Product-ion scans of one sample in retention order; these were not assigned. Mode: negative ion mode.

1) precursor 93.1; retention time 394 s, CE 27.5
{"Mz": [92.0, 93.0],
 "h": [34, 999]}

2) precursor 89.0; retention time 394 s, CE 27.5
{"Mz": [88.9],
 "h": [999]}

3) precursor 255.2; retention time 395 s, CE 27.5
{"Mz": [112.9, 148.1, 148.9, 157.0, 210.9, 213.1, 227.5, 233.5, 236.1, 236.9, 238.1, 242.3, 245.3, 246.1, 247.0, 254.9],
 "h": [28, 26, 24, 28, 67, 23, 49, 44, 295, 999, 47, 54, 77, 28, 21, 208]}

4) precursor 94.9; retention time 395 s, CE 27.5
{"Mz": [94.2, 95.0],
 "h": [125, 999]}

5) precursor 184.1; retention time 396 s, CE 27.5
{"Mz": [56.9, 69.1, 71.0, 72.9, 85.1, 89.0, 92.1, 92.9, 101.1, 109.0, 113.0, 119.1, 125.0, 137.0, 139.1, 140.1, 141.2, 151.1, 153.0, 155.0, 165.1, 166.0, 183.9],
 "h": [62, 160, 66, 22, 91, 706, 41, 180, 238, 42, 64, 63, 123, 145, 999, 315, 155, 62, 108, 62, 680, 230, 54]}

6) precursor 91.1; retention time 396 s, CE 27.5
{"Mz": [59.0, 71.0, 88.9, 90.9],
 "h": [67, 96, 35, 999]}

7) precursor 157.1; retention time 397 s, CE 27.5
{"Mz": [75.0, 87.0, 99.0, 101.0, 111.0, 113.0, 113.9, 126.9, 127.9, 129.0, 138.1, 138.9, 157.0],
 "h": [7, 7, 7, 33, 14, 89, 15, 7, 7, 9, 5, 66, 999]}

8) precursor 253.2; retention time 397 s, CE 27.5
{"Mz": [119.2, 151.1, 196.0, 207.3, 208.7, 231.0, 234.3, 235.0, 236.0, 243.2, 243.9, 252.9],
 "h": [34, 35, 28, 21, 187, 61, 240, 999, 120, 27, 76, 176]}

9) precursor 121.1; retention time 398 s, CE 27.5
{"Mz": [76.9, 120.9],
 "h": [36, 999]}

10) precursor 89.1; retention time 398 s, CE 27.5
{"Mz": [88.1, 88.9],
 "h": [107, 999]}

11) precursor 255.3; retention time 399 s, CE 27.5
{"Mz": [97.0, 152.6, 160.2, 183.2, 193.1, 195.2, 196.9, 208.1, 209.4, 211.1, 233.3, 234.0, 235.9, 237.0, 238.1, 239.3, 240.9, 245.2, 246.4, 247.0, 255.4],
 "h": [24, 31, 24, 29, 41, 33, 41, 30, 28, 72, 41, 110, 129, 999, 32, 30, 45, 138, 148, 61, 236]}

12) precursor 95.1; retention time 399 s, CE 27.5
{"Mz": [94.0, 94.9],
 "h": [114, 999]}

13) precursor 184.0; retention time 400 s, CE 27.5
{"Mz": [57.0, 64.0, 69.0, 89.0, 92.9, 96.0, 96.8, 100.9, 109.0, 111.2, 114.3, 121.1, 122.9, 124.9, 132.0, 137.2, 139.0, 140.1, 141.0, 146.9, 148.0, 151.0, 154.9, 155.8, 165.0, 166.4, 184.3],
 "h": [132, 40, 20, 617, 36, 29, 65, 116, 122, 57, 48, 84, 132, 130, 22, 53, 999, 298, 208, 28, 70, 46, 145, 39, 620, 79, 83]}

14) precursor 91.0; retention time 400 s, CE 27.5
{"Mz": [59.0, 70.9, 88.9, 91.0],
 "h": [56, 82, 39, 999]}

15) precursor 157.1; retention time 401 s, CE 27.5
{"Mz": [70.9, 86.9, 95.0, 101.0, 111.1, 112.4, 113.0, 115.1, 127.1, 138.1, 139.1, 140.0, 147.1, 157.0],
 "h": [7, 7, 18, 23, 21, 21, 77, 7, 7, 6, 52, 6, 6, 999]}

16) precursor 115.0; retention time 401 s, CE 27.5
{"Mz": [71.0, 97.1, 115.1],
 "h": [12, 19, 999]}

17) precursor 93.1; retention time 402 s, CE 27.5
{"Mz": [92.9],
 "h": [999]}

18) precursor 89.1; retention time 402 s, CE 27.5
{"Mz": [88.0, 89.0],
 "h": [71, 999]}

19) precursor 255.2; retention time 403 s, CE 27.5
{"Mz": [141.3, 143.4, 157.3, 172.1, 199.2, 211.0, 212.3, 228.0, 235.9, 236.9, 238.1, 239.0, 241.0, 241.8, 245.6, 246.7, 247.3, 255.2],
 "h": [26, 37, 26, 20, 48, 156, 68, 56, 142, 999, 187, 27, 30, 25, 175, 267, 59, 214]}

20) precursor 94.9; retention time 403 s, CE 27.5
{"Mz": [94.8],
 "h": [999]}

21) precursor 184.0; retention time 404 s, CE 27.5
{"Mz": [69.0, 71.1, 83.0, 89.0, 91.7, 93.1, 95.0, 97.2, 98.0, 99.1, 100.8, 102.6, 109.0, 112.1, 113.1, 121.1, 123.3, 124.1, 125.1, 135.1, 139.1, 139.8, 141.0, 153.1, 154.4, 155.1, 156.9, 164.9, 166.1, 167.2, 174.6, 184.0],
 "h": [210, 57, 22, 999, 26, 42, 65, 36, 65, 40, 40, 42, 228, 27, 93, 59, 117, 40, 58, 77, 848, 96, 103, 161, 105, 211, 24, 739, 294, 129, 20, 57]}

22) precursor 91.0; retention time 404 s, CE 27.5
{"Mz": [59.0, 70.9, 89.0, 91.0],
 "h": [43, 84, 19, 999]}

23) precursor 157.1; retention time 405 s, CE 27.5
{"Mz": [95.1, 97.1, 101.0, 111.1, 112.2, 113.1, 113.9, 127.9, 137.9, 139.0, 157.0],
 "h": [18, 6, 26, 6, 34, 47, 8, 9, 13, 45, 999]}

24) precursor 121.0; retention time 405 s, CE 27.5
{"Mz": [77.0, 92.0, 101.0, 121.0],
 "h": [55, 8, 10, 999]}

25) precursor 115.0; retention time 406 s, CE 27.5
{"Mz": [71.0, 96.9, 115.0],
 "h": [11, 28, 999]}

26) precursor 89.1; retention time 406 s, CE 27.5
{"Mz": [71.0, 88.9],
 "h": [7, 999]}

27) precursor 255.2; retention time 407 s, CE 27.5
{"Mz": [179.7, 183.1, 193.0, 197.0, 200.1, 209.2, 210.9, 215.1, 216.9, 217.8, 236.2, 237.1, 237.8, 239.1, 240.2, 245.6, 246.5, 255.2],
 "h": [30, 27, 42, 30, 40, 21, 263, 89, 29, 76, 519, 999, 123, 54, 88, 314, 46, 700]}

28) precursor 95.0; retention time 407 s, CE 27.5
{"Mz": [93.9, 95.0],
 "h": [48, 999]}

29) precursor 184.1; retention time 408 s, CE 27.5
{"Mz": [68.9, 70.9, 73.1, 88.6, 89.2, 92.0, 93.0, 97.0, 98.8, 101.0, 107.8, 109.0, 112.8, 113.6, 122.9, 125.1, 135.0, 137.0, 138.4, 139.1, 140.0, 141.1, 153.4, 155.2, 165.0, 165.8, 167.1, 168.1, 174.3, 184.1],
 "h": [221, 55, 20, 187, 158, 118, 106, 61, 26, 176, 32, 126, 55, 47, 35, 99, 21, 92, 100, 999, 238, 264, 77, 219, 985, 170, 121, 60, 63, 70]}

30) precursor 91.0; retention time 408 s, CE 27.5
{"Mz": [59.0, 70.8, 89.0, 90.9],
 "h": [66, 78, 34, 999]}

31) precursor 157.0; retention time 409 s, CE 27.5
{"Mz": [71.1, 99.0, 100.9, 111.1, 113.1, 127.1, 128.0, 128.9, 137.8, 138.9, 157.1],
 "h": [12, 26, 6, 8, 54, 7, 7, 8, 25, 42, 999]}

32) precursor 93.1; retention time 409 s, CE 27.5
{"Mz": [91.9, 93.0],
 "h": [17, 999]}

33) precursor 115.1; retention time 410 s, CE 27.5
{"Mz": [71.1, 97.0, 115.0],
 "h": [18, 15, 999]}

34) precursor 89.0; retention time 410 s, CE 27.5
{"Mz": [88.3, 89.0],
 "h": [69, 999]}

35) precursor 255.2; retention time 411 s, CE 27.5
{"Mz": [103.1, 125.0, 154.2, 181.3, 184.2, 197.0, 209.9, 210.7, 211.8, 218.5, 222.1, 223.2, 225.3, 226.1, 227.0, 232.4, 233.1, 235.3, 236.3, 237.0, 238.1, 238.9, 245.8, 246.6, 255.1],
 "h": [52, 24, 36, 63, 35, 80, 60, 113, 95, 40, 28, 47, 29, 63, 87, 107, 208, 87, 247, 999, 107, 55, 391, 56, 469]}

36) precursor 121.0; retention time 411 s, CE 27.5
{"Mz": [77.0, 93.0, 100.9, 121.0],
 "h": [35, 11, 6, 999]}

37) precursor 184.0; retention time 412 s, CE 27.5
{"Mz": [68.8, 73.1, 85.1, 89.0, 96.1, 97.0, 99.0, 100.9, 109.0, 113.0, 119.3, 121.9, 123.1, 124.9, 127.1, 133.2, 135.1, 136.1, 137.4, 138.9, 140.2, 141.1, 141.9, 146.9, 155.1, 156.9, 165.0, 166.0, 167.2],
 "h": [47, 31, 34, 999, 24, 41, 29, 184, 215, 168, 24, 113, 25, 143, 37, 41, 72, 57, 29, 695, 192, 147, 24, 89, 52, 41, 637, 40, 101]}

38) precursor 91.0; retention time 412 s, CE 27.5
{"Mz": [59.0, 70.9, 89.0, 90.9],
 "h": [57, 82, 73, 999]}

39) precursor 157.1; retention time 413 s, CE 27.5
{"Mz": [55.0, 95.0, 100.9, 110.9, 113.0, 117.0, 127.4, 128.2, 130.1, 138.1, 139.0, 157.0],
 "h": [5, 7, 14, 6, 96, 8, 13, 12, 9, 12, 66, 999]}

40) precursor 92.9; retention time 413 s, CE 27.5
{"Mz": [71.9, 93.0],
 "h": [8, 999]}

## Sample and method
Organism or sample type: Rattus norvegicus
Acquired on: Thermo Q Exactive Orbitrap
Study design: Study of cerebral metabolite pools in rat brain after acute cocaine injection and after withdrawal following repeated cocaine, compared with controls.
Sample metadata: material: brain tissue; method: negative mode, reversed phase C18-PFP; chromatography: Reversed phase; ACE Excel 2 C18-PFP (100 x 2.1mm, 2um)
Study: Cocaine administration and withdrawal
Accession: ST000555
